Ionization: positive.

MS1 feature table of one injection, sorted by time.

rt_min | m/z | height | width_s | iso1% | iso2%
15.80 | 573.518 | 2.5e1 | 6 | - | -
15.80 | 585.507 | 2.3e1 | 4 | - | -
15.80 | 422.321 | 2.3e1 | 3 | - | -
15.80 | 698.648 | 2.0e1 | 5 | - | -
15.81 | 532.479 | 5.1e1 | 11 | - | -
15.81 | 609.618 | 4.7e1 | 4 | - | -
15.81 | 637.623 | 4.2e1 | 2 | - | -
15.81 | 518.472 | 3.5e1 | 6 | - | -
15.81 | 509.479 | 2.5e1 | 6 | - | -
15.81 | 673.636 | 2.4e1 | 6 | - | -
15.81 | 500.509 | 2.2e1 | 5 | - | -
15.81 | 599.527 | 2.0e1 | 4 | - | -
15.81 | 476.419 | 1.1e1 | 3 | - | -
15.82 | 186.978 | 4.2e1 | 10 | - | -
15.82 | 542.563 | 4.1e1 | 9 | - | -
15.82 | 589.557 | 4.1e1 | 5 | - | -
15.82 | 511.499 | 4.0e1 | 6 | - | -
15.82 | 395.223 | 4.0e1 | 6 | - | -
15.82 | 686.645 | 3.7e1 | 5 | - | -
15.82 | 492.445 | 3.4e1 | 8 | - | -
15.82 | 615.565 | 3.2e1 | 9 | - | -
15.83 | 534.503 | 6.7e1 | 5 | - | -
15.83 | 577.550 | 5.1e1 | 15 | - | -
15.83 | 700.663 | 3.5e1 | 4 | - | -
15.83 | 1005.558 | 2.7e1 | 4 | - | -
15.83 | 716.683 | 2.2e1 | 5 | - | -
15.84 | 482.464 | 4.7e1 | 13 | - | -
15.84 | 702.693 | 3.7e1 | 3 | - | -
15.84 | 584.611 | 3.3e1 | 3 | - | -
15.84 | 573.505 | 3.0e1 | 3 | - | -
15.84 | 545.474 | 2.0e1 | 7 | - | -
15.85 | 593.585 | 6.1e1 | 7 | - | -
15.85 | 638.643 | 5.9e1 | 25 | - | -
15.85 | 642.590 | 4.1e1 | 8 | - | -
15.85 | 933.616 | 3.1e1 | 6 | - | -
15.85 | 507.466 | 2.1e1 | 3 | - | -
15.85 | 466.426 | 1.7e1 | 5 | - | -
15.85 | 369.291 | 1.5e1 | 7 | - | -
15.86 | 650.643 | 6.3e1 | 8 | - | -
15.86 | 525.512 | 4.1e1 | 12 | - | -
15.86 | 547.500 | 3.8e1 | 3 | - | -
15.86 | 484.481 | 3.7e1 | 7 | - | -
15.86 | 629.567 | 3.1e1 | 7 | - | -
15.86 | 136.024 | 2.3e1 | 6 | - | -
15.86 | 712.676 | 2.2e1 | 7 | - | -
15.86 | 619.452 | 1.9e1 | 5 | - | -
15.86 | 101.508 | 1.8e1 | 9 | - | -
15.86 | 932.625 | 5.9e1 | 5 | - | -
15.86 | 631.583 | 3.5e1 | 5 | - | -
15.86 | 670.622 | 3.1e1 | 3 | - | -
15.86 | 657.606 | 2.0e1 | 4 | - | -
15.87 | 563.532 | 5.3e1 | 5 | - | -
15.87 | 649.644 | 3.4e1 | 3 | - | -
15.87 | 1005.580 | 2.8e1 | 3 | - | -
15.87 | 911.510 | 2.3e1 | 3 | - | -
15.87 | 483.464 | 1.8e1 | 5 | - | -
15.87 | 478.429 | 1.6e1 | 5 | - | -
15.87 | 529.564 | 1.4e1 | 6 | - | -
15.87 | 458.480 | 1.3e1 | 3 | - | -
15.88 | 512.505 | 6.1e1 | 4 | - | -
15.88 | 539.531 | 5.7e1 | 20 | - | -
15.88 | 498.498 | 5.4e1 | 13 | - | -
15.88 | 621.600 | 5.2e1 | 10 | - | -
15.88 | 586.541 | 5.0e1 | 5 | - | -
15.88 | 639.645 | 3.2e1 | 6 | - | -
15.88 | 611.642 | 2.6e1 | 9 | - | -
15.88 | 738.690 | 1.5e1 | 4 | - | -
15.88 | 162.909 | 1.1e1 | 7 | - | -
15.89 | 508.474 | 6.4e1 | 4 | - | -
15.89 | 141.981 | 4.6e1 | 5 | - | -
15.89 | 625.622 | 3.7e1 | 4 | - | -
15.89 | 612.540 | 3.4e1 | 4 | - | -
15.89 | 677.665 | 3.2e1 | 7 | - | -
15.89 | 689.681 | 2.7e1 | 4 | - | -
15.89 | 675.639 | 2.4e1 | 6 | - | -
15.90 | 111.519 | 5.4e1 | 14 | - | -
15.90 | 496.483 | 5.2e1 | 12 | - | -
15.90 | 494.472 | 4.3e1 | 6 | - | -
15.90 | 690.685 | 4.2e1 | 10 | - | -
15.90 | 158.964 | 3.4e1 | 6 | - | -
15.90 | 422.353 | 1.3e1 | 6 | - | -
15.91 | 184.986 | 6.7e1 | 22 | - | -
15.91 | 628.570 | 4.6e1 | 6 | - | -
15.91 | 485.339 | 4.4e1 | 3 | - | -
15.91 | 661.632 | 3.4e1 | 4 | - | -
15.91 | 142.988 | 2.4e1 | 5 | - | -
15.91 | 720.711 | 2.3e1 | 3 | - | -
15.91 | 705.700 | 2.1e1 | 5 | - | -
15.91 | 696.624 | 1.7e1 | 4 | - | -
15.91 | 664.667 | 5.7e1 | 6 | - | -
15.91 | 226.949 | 5.1e1 | 3 | - | -
15.91 | 676.670 | 5.0e1 | 7 | - | -
15.91 | 656.600 | 4.3e1 | 3 | - | -
15.91 | 684.630 | 2.4e1 | 3 | - | -
15.92 | 534.502 | 6.7e1 | 8 | - | -
15.92 | 553.548 | 5.1e1 | 6 | - | -
15.92 | 518.461 | 3.4e1 | 7 | - | -
15.92 | 472.488 | 2.1e1 | 4 | - | -
15.92 | 341.254 | 1.6e1 | 7 | - | -
15.93 | 595.590 | 5.3e1 | 4 | - | -
15.93 | 506.464 | 3.7e1 | 5 | - | -
15.93 | 649.631 | 3.7e1 | 5 | - | -
15.93 | 559.491 | 2.5e1 | 7 | - | -
15.93 | 668.597 | 2.0e1 | 4 | - | -
15.93 | 101.504 | 1.8e1 | 5 | - | -
15.93 | 802.751 | 1.4e1 | 4 | - | -
15.94 | 660.644 | 5.6e1 | 5 | - | -
15.94 | 441.318 | 5.0e1 | 4 | - | -
15.94 | 549.519 | 4.5e1 | 17 | - | -
15.94 | 413.273 | 3.4e1 | 4 | - | -
15.94 | 186.982 | 2.8e1 | 4 | - | -
15.94 | 468.445 | 2.8e1 | 5 | - | -
15.94 | 707.730 | 2.1e1 | 8 | - | -
15.94 | 756.733 | 1.1e1 | 5 | - | -
15.95 | 644.602 | 5.8e1 | 8 | - | -
15.95 | 674.647 | 4.3e1 | 3 | - | -
15.95 | 629.568 | 2.9e1 | 3 | - | -
15.95 | 693.708 | 2.0e1 | 4 | - | -
15.95 | 481.439 | 1.2e1 | 4 | - | -
15.96 | 520.477 | 5.5e1 | 5 | - | -
15.96 | 678.689 | 5.2e1 | 4 | - | -
15.96 | 535.498 | 4.3e1 | 7 | - | -
15.96 | 549.511 | 4.1e1 | 5 | - | -
15.96 | 704.691 | 3.3e1 | 5 | - | -
15.96 | 714.682 | 2.8e1 | 8 | - | -
15.96 | 490.417 | 1.7e1 | 4 | - | -
15.96 | 567.559 | 6.1e1 | 3 | - | -
15.96 | 512.504 | 4.9e1 | 4 | - | -
15.96 | 563.525 | 4.8e1 | 8 | - | -
15.96 | 633.610 | 4.6e1 | 10 | - | -
15.96 | 690.668 | 4.3e1 | 3 | - | -
15.96 | 603.560 | 4.1e1 | 8 | - | -
15.96 | 643.589 | 2.8e1 | 5 | - | -
15.96 | 143.069 | 2.3e1 | 4 | - | -
15.96 | 493.446 | 1.5e1 | 3 | - | -
15.96 | 754.711 | 1.1e1 | 4 | - | -
15.97 | 526.521 | 6.5e1 | 3 | - | -
15.97 | 581.573 | 5.3e1 | 12 | - | -
15.97 | 688.669 | 4.9e1 | 15 | - | -
15.97 | 628.576 | 4.8e1 | 8 | - | -
15.97 | 441.308 | 4.8e1 | 10 | - | -
15.97 | 670.620 | 4.0e1 | 3 | - | -
15.97 | 575.538 | 3.8e1 | 5 | - | -
15.97 | 675.656 | 3.2e1 | 7 | - | -
15.97 | 684.654 | 2.7e1 | 4 | - | -
15.98 | 145.952 | 3.0e1 | 13 | - | -
15.98 | 407.322 | 2.8e1 | 4 | - | -
15.98 | 421.327 | 1.5e1 | 4 | - | -
15.98 | 488.392 | 1.3e1 | 4 | - | -
15.98 | 796.723 | 1.1e1 | 6 | - | -
15.99 | 676.665 | 5.9e1 | 8 | - | -
15.99 | 430.912 | 3.2e1 | 5 | - | -
15.99 | 265.956 | 2.4e1 | 4 | - | -
15.99 | 495.452 | 1.6e1 | 5 | - | -
15.99 | 101.008 | 1.5e1 | 9 | - | -
16.00 | 591.559 | 5.9e1 | 16 | - | -
16.00 | 140.995 | 4.5e1 | 10 | - | -
16.00 | 470.459 | 2.4e1 | 7 | - | -
16.00 | 504.445 | 2.3e1 | 7 | - | -
16.00 | 341.268 | 2.0e1 | 8 | - | -
16.01 | 551.524 | 5.6e1 | 3 | - | -
16.01 | 512.513 | 5.5e1 | 7 | 51 | -
16.01 | 609.610 | 5.0e1 | 11 | - | -
16.01 | 485.340 | 2.2e1 | 7 | - | -
16.01 | 517.454 | 1.4e1 | 4 | - | -
16.02 | 624.631 | 6.5e1 | 4 | - | -
16.02 | 593.578 | 6.4e1 | 10 | - | -
16.02 | 605.575 | 5.6e1 | 20 | - | -
16.02 | 570.575 | 4.8e1 | 5 | - | -
16.02 | 158.963 | 4.7e1 | 7 | - | -
16.02 | 544.489 | 3.6e1 | 4 | - | -
16.02 | 665.669 | 3.6e1 | 11 | - | -
16.02 | 413.267 | 3.4e1 | 9 | - | -
16.02 | 443.342 | 1.9e1 | 5 | - | -
16.02 | 519.467 | 1.7e1 | 4 | - | -
16.02 | 660.634 | 6.6e1 | 27 | - | -
16.02 | 621.605 | 6.0e1 | 7 | - | -
16.02 | 514.522 | 3.2e1 | 8 | - | -
16.02 | 716.684 | 2.9e1 | 4 | - | -
16.02 | 677.679 | 2.7e1 | 6 | - | -
16.02 | 472.470 | 2.0e1 | 8 | - | -
16.03 | 595.586 | 5.8e1 | 8 | - | -
16.03 | 563.536 | 4.7e1 | 4 | - | -
16.03 | 686.658 | 4.5e1 | 16 | - | -
16.03 | 587.523 | 3.1e1 | 5 | - | -
16.03 | 511.495 | 2.9e1 | 3 | - | -
16.04 | 520.486 | 5.4e1 | 13 | - | -
16.04 | 673.644 | 2.7e1 | 3 | - | -
16.04 | 518.465 | 2.7e1 | 5 | - | -
16.04 | 533.479 | 2.6e1 | 8 | - | -
16.04 | 507.463 | 2.6e1 | 4 | - | -
16.04 | 468.451 | 2.3e1 | 4 | - | -
16.05 | 526.533 | 6.2e1 | 7 | - | -
16.05 | 649.643 | 4.9e1 | 16 | - | -
16.05 | 525.502 | 4.1e1 | 6 | - | -
16.05 | 430.909 | 3.6e1 | 4 | - | -
16.05 | 670.611 | 3.2e1 | 4 | - | -
16.05 | 383.308 | 2.9e1 | 3 | - | -
16.05 | 493.444 | 1.6e1 | 5 | - | -
16.06 | 658.630 | 6.0e1 | 8 | - | -
16.06 | 603.564 | 4.2e1 | 5 | - | -
16.06 | 498.897 | 2.2e1 | 2 | - | -
16.06 | 454.428 | 1.5e1 | 5 | - | -
16.06 | 731.723 | 1.3e1 | 4 | - | -
16.07 | 644.605 | 6.5e1 | 31 | 55 | -
16.07 | 674.652 | 6.5e1 | 11 | - | -
16.07 | 601.546 | 3.3e1 | 3 | - | -
16.07 | 687.647 | 2.6e1 | 11 | - | -
16.07 | 490.436 | 1.7e1 | 7 | - | -
16.07 | 522.500 | 6.1e1 | 6 | - | -
16.07 | 553.546 | 5.2e1 | 13 | - | -
16.08 | 494.472 | 3.6e1 | 12 | - | -
16.08 | 265.961 | 3.5e1 | 5 | - | -
16.08 | 702.691 | 3.1e1 | 5 | - | -
16.08 | 547.496 | 2.8e1 | 7 | - | -
16.08 | 544.477 | 2.4e1 | 7 | - | -
16.09 | 664.671 | 5.9e1 | 7 | - | -
16.09 | 579.551 | 5.4e1 | 6 | - | -
16.09 | 546.491 | 4.8e1 | 12 | - | -
16.09 | 672.637 | 4.8e1 | 19 | - | -
16.09 | 716.698 | 3.3e1 | 8 | - | -
16.09 | 513.521 | 2.8e1 | 7 | - | -
16.09 | 728.703 | 2.2e1 | 5 | - | -
16.09 | 573.520 | 2.0e1 | 3 | - | -
16.09 | 504.456 | 2.0e1 | 4 | - | -
16.09 | 703.676 | 1.9e1 | 7 | - | -
16.09 | 223.990 | 1.5e1 | 5 | - | -
16.10 | 621.603 | 5.9e1 | 4 | - | -
16.10 | 678.678 | 5.7e1 | 7 | - | -
16.10 | 654.600 | 3.9e1 | 4 | - | -
16.10 | 703.692 | 2.6e1 | 5 | - | -
16.10 | 483.474 | 1.2e1 | 4 | - | -
16.11 | 607.591 | 6.0e1 | 18 | - | -
16.11 | 498.499 | 4.5e1 | 8 | 45 | -
16.11 | 600.536 | 4.4e1 | 4 | - | -
16.11 | 661.641 | 3.9e1 | 15 | - | -
16.11 | 659.622 | 3.5e1 | 16 | - | -
16.11 | 643.599 | 3.5e1 | 4 | - | -
16.11 | 484.481 | 3.0e1 | 7 | - | -
16.11 | 527.527 | 2.8e1 | 3 | - | -
16.11 | 469.929 | 2.1e1 | 3 | - | -
16.11 | 760.747 | 2.1e1 | 6 | - | -
16.11 | 110.017 | 1.6e1 | 11 | - | -
16.11 | 766.705 | 1.5e1 | 6 | - | -
16.12 | 563.531 | 5.0e1 | 6 | - | -
16.12 | 676.677 | 4.9e1 | 5 | - | -
16.12 | 666.684 | 4.5e1 | 6 | - | -
16.12 | 523.498 | 3.6e1 | 5 | - | -
16.12 | 559.496 | 2.6e1 | 9 | - | -
16.12 | 103.956 | 2.4e1 | 26 | - | -
16.12 | 129.986 | 2.1e1 | 8 | - | -
16.13 | 560.512 | 5.6e1 | 21 | - | -
16.13 | 609.602 | 4.6e1 | 5 | - | -
16.13 | 647.625 | 3.9e1 | 20 | - | -
16.13 | 692.710 | 3.6e1 | 4 | - | -
16.13 | 680.714 | 3.6e1 | 6 | - | -
16.13 | 528.545 | 3.6e1 | 6 | - | -
16.13 | 441.314 | 2.7e1 | 8 | - | -
16.13 | 687.638 | 2.2e1 | 8 | - | -
16.13 | 729.690 | 2.0e1 | 6 | - | -
16.13 | 510.499 | 6.3e1 | 11 | - | -
16.13 | 512.517 | 5.8e1 | 12 | - | -
16.13 | 577.548 | 5.2e1 | 5 | - | -
16.13 | 609.612 | 4.8e1 | 11 | - | -
16.13 | 572.507 | 4.4e1 | 5 | - | -
16.13 | 561.503 | 3.5e1 | 4 | - | -
16.13 | 136.022 | 1.4e1 | 6 | - | -
16.14 | 532.469 | 3.6e1 | 5 | - | -
16.14 | 480.449 | 2.5e1 | 2 | - | -
16.15 | 614.553 | 4.9e1 | 4 | - | -
16.15 | 146.982 | 3.9e1 | 16 | - | -
16.15 | 686.645 | 3.9e1 | 5 | - | -
16.15 | 601.540 | 3.4e1 | 5 | - | -
16.16 | 567.556 | 5.8e1 | 6 | - | -
16.16 | 496.477 | 4.9e1 | 7 | - | -
16.16 | 656.609 | 4.9e1 | 7 | - | -
16.16 | 569.574 | 4.8e1 | 5 | - | -
16.16 | 542.557 | 4.3e1 | 7 | - | -
16.16 | 100.012 | 1.3e1 | 6 | - | -
16.17 | 593.582 | 6.4e1 | 4 | - | -
16.17 | 532.481 | 4.3e1 | 8 | - | -
16.17 | 642.588 | 4.1e1 | 4 | - | -
16.17 | 506.464 | 3.9e1 | 15 | - | -
16.17 | 547.488 | 2.6e1 | 3 | - | -
16.17 | 691.668 | 2.5e1 | 6 | - | -
16.17 | 407.328 | 2.5e1 | 9 | - | -
16.17 | 634.875 | 2.5e1 | 5 | - | -
16.17 | 457.337 | 1.3e1 | 4 | - | -
16.18 | 157.081 | 6.2e1 | 20 | - | -
16.18 | 551.525 | 4.7e1 | 7 | - | -
16.18 | 631.596 | 4.2e1 | 4 | - | -
16.18 | 734.764 | 2.4e1 | 3 | - | -
16.18 | 534.505 | 6.2e1 | 3 | - | -
16.18 | 551.534 | 4.1e1 | 4 | - | -
16.18 | 651.641 | 3.9e1 | 7 | - | -
16.18 | 514.529 | 3.0e1 | 6 | - | -
16.18 | 701.688 | 1.6e1 | 4 | - | -
16.19 | 338.336 | 4.3e1 | 6 | - | -
16.19 | 541.553 | 2.8e1 | 6 | - | -
16.19 | 627.558 | 2.2e1 | 5 | - | -
16.19 | 507.471 | 1.6e1 | 2 | - | -
16.20 | 690.685 | 4.7e1 | 3 | - | -
16.20 | 628.585 | 4.6e1 | 5 | - | -
16.20 | 561.512 | 3.5e1 | 6 | - | -
16.20 | 657.610 | 2.9e1 | 19 | - | -
16.20 | 397.294 | 2.4e1 | 4 | - | -
16.20 | 705.682 | 1.8e1 | 4 | - | -
16.20 | 171.147 | 1.1e1 | 8 | - | -
16.21 | 674.645 | 5.2e1 | 8 | - | -
16.21 | 362.924 | 3.4e1 | 7 | - | -
16.21 | 675.663 | 2.7e1 | 5 | - | -
16.21 | 497.480 | 2.2e1 | 5 | - | -
16.21 | 454.436 | 9.4e0 | 3 | - | -
16.22 | 593.576 | 5.5e1 | 4 | - | -
16.22 | 676.664 | 5.2e1 | 8 | 42 | -
16.22 | 672.631 | 4.5e1 | 5 | - | -
16.22 | 597.610 | 3.1e1 | 7 | - | -
16.22 | 143.067 | 2.9e1 | 19 | - | -
16.22 | 587.528 | 2.7e1 | 10 | - | -
16.22 | 527.540 | 2.6e1 | 7 | - | -
16.22 | 696.645 | 2.4e1 | 6 | - | -
16.22 | 626.547 | 2.3e1 | 3 | - | -
16.23 | 534.492 | 6.5e1 | 10 | - | -
16.23 | 631.584 | 4.4e1 | 7 | - | -
16.23 | 482.462 | 3.2e1 | 6 | - | -
16.23 | 140.993 | 2.7e1 | 15 | - | -
16.23 | 584.509 | 2.7e1 | 4 | - | -
16.23 | 615.561 | 2.7e1 | 5 | - | -
16.23 | 673.645 | 2.5e1 | 4 | - | -
16.23 | 129.991 | 2.0e1 | 7 | - | -
16.23 | 326.870 | 1.4e1 | 4 | - | -
16.24 | 508.483 | 5.8e1 | 16 | - | -
16.24 | 633.597 | 4.1e1 | 4 | - | -
16.24 | 494.463 | 3.5e1 | 3 | - | -
16.24 | 525.513 | 3.1e1 | 5 | - | -
16.24 | 601.530 | 2.8e1 | 5 | - | -
16.24 | 687.654 | 2.2e1 | 3 | - | -
16.24 | 726.678 | 1.8e1 | 5 | - | -
16.24 | 740.702 | 1.6e1 | 6 | - | -
16.24 | 145.953 | 1.6e1 | 6 | - | -
16.24 | 652.669 | 5.6e1 | 10 | - | -
16.25 | 658.619 | 5.7e1 | 14 | - | -
16.25 | 565.539 | 5.5e1 | 5 | - | -
16.25 | 684.635 | 3.1e1 | 4 | - | -
16.25 | 575.401 | 3.1e1 | 3 | - | -
16.25 | 634.865 | 2.3e1 | 6 | - | -
16.25 | 407.342 | 2.2e1 | 5 | - | -
16.25 | 681.709 | 1.7e1 | 6 | - | -
16.25 | 545.493 | 1.7e1 | 5 | - | -
16.26 | 638.639 | 6.3e1 | 5 | - | -
16.26 | 430.906 | 4.8e1 | 6 | - | -
16.26 | 265.959 | 4.7e1 | 15 | - | -
16.26 | 685.454 | 2.1e1 | 6 | - | -
16.26 | 486.504 | 1.7e1 | 5 | - | -
16.27 | 574.530 | 6.2e1 | 13 | - | -
16.27 | 642.588 | 5.1e1 | 14 | - | -
16.27 | 573.522 | 3.4e1 | 3 | - | -
16.27 | 625.651 | 3.1e1 | 3 | - | -
16.27 | 670.626 | 2.9e1 | 2 | - | -
16.27 | 720.713 | 2.1e1 | 7 | - | -
16.27 | 717.690 | 2.0e1 | 3 | - | -
16.28 | 535.496 | 4.4e1 | 20 | - | -
16.28 | 139.988 | 3.4e1 | 8 | - | -
16.28 | 103.959 | 2.3e1 | 4 | - | -
16.28 | 129.986 | 2.1e1 | 4 | - | -
16.29 | 690.680 | 5.1e1 | 7 | - | -
16.29 | 609.619 | 4.7e1 | 5 | - | -
16.29 | 688.667 | 4.6e1 | 6 | - | -
16.29 | 637.636 | 4.5e1 | 8 | - | -
16.29 | 496.488 | 4.4e1 | 4 | - | -
16.29 | 586.528 | 4.2e1 | 11 | - | -
16.29 | 686.654 | 3.9e1 | 3 | - | -
16.29 | 708.714 | 2.6e1 | 4 | - | -
16.29 | 186.146 | 1.7e1 | 18 | - | -
16.29 | 510.491 | 6.6e1 | 5 | - | -
16.29 | 662.645 | 6.5e1 | 7 | 63 | -
16.29 | 678.680 | 6.0e1 | 7 | - | -
16.29 | 621.610 | 5.5e1 | 24 | - | -
16.29 | 569.576 | 4.4e1 | 5 | - | -
16.29 | 537.510 | 3.7e1 | 10 | - | -
16.29 | 611.621 | 2.9e1 | 6 | - | -
16.29 | 639.661 | 2.9e1 | 3 | - | -
16.29 | 627.555 | 2.4e1 | 5 | - | -
16.30 | 633.609 | 5.4e1 | 8 | - | -
16.30 | 551.533 | 4.9e1 | 7 | - | -
16.30 | 649.645 | 4.1e1 | 6 | - | -
16.30 | 511.495 | 3.8e1 | 7 | - | -
16.30 | 598.503 | 2.8e1 | 6 | - | -
16.30 | 682.615 | 2.5e1 | 5 | - | -
16.30 | 484.484 | 2.4e1 | 6 | - | -
16.30 | 469.907 | 2.3e1 | 5 | - | -
16.30 | 485.362 | 1.9e1 | 5 | - | -
16.30 | 486.495 | 1.9e1 | 8 | - | -
16.30 | 326.875 | 1.4e1 | 3 | - | -
16.31 | 660.635 | 6.7e1 | 15 | - | -
16.31 | 513.518 | 2.5e1 | 7 | - | -
16.31 | 521.488 | 2.1e1 | 3 | - | -
16.31 | 685.432 | 1.7e1 | 3 | - | -
16.31 | 429.310 | 1.4e1 | 6 | - | -
16.31 | 355.294 | 1.2e1 | 3 | - | -
